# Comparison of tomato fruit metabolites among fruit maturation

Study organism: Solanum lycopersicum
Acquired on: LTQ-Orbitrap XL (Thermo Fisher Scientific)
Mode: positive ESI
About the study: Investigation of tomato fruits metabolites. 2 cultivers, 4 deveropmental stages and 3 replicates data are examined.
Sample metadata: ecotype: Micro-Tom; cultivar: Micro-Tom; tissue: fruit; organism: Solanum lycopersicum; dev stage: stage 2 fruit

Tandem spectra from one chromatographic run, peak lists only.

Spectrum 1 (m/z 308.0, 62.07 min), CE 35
267.8:121
282.3:93
289.9:999
290.9:562
292.7:114

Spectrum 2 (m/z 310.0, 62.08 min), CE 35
203.9:548
231.8:112
281.7:278
282.9:311
288.8:270
291.8:999
292.8:73

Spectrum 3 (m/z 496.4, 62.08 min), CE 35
282.8:148
478.1:117
478.8:999
479.8:83
496.8:169

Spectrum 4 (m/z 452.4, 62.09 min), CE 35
434.1:129
434.8:999

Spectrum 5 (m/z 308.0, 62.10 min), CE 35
265.8:999
277.8:224
280.8:317
289.8:193
298.3:244

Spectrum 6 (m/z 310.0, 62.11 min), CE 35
202.9:160
251.0:108
251.8:161
265.8:72
281.9:999
289.9:102
291.8:790
292.9:329
301.3:255

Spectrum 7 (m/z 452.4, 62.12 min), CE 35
434.7:999
452.7:140

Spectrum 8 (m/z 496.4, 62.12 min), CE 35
282.8:129
478.1:170
478.8:999
479.8:85
496.8:149

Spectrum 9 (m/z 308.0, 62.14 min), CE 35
243.8:244
279.7:797
281.9:102
287.3:443
289.8:999
290.9:93

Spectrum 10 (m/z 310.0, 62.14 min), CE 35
251.8:311
268.8:256
274.0:104
274.9:377
282.8:173
283.7:268
291.9:999
292.8:466

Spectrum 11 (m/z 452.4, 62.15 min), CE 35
434.7:999

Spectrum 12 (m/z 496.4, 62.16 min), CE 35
282.7:170
478.0:88
478.7:999
479.8:116
496.8:225

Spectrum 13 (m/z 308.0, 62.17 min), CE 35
272.3:205
279.9:999
290.9:797
291.8:359

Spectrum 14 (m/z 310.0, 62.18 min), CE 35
251.8:126
267.7:578
281.8:999
282.8:161
288.2:222
288.9:109
289.9:294
291.3:600
292.0:417

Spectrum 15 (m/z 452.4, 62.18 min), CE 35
434.7:999
452.7:94

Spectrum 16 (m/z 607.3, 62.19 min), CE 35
606.9:999

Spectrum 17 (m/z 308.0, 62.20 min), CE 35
138.9:435
288.1:999

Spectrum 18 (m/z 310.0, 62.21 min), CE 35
269.1:154
281.7:999
283.9:482
291.9:994
292.8:540

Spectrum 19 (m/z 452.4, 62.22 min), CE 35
434.1:150
434.8:999
452.7:120

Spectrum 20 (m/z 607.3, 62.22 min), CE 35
606.9:999

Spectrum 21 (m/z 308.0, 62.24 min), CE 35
180.8:929
266.8:999
279.8:255
291.3:635

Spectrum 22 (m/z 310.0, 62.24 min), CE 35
163.8:124
251.7:63
282.8:244
291.8:999
292.7:572

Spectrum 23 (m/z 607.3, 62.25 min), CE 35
606.9:999

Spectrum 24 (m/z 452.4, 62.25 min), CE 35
238.9:41
434.3:260
434.9:999

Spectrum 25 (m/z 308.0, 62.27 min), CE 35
229.8:151
230.9:131
254.7:169
266.9:540
271.9:999
272.9:291
287.4:283
289.7:711

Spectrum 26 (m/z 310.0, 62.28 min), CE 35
224.9:213
281.7:485
283.0:142
291.9:999
292.9:169
296.3:307
299.3:529

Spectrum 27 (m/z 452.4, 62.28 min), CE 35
434.7:999

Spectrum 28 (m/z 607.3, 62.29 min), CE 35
606.9:999

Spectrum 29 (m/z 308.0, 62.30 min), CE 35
142.8:346
279.8:997
290.8:999

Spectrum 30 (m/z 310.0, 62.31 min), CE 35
263.9:51
275.1:119
281.9:348
282.7:67
291.9:999
293.0:47
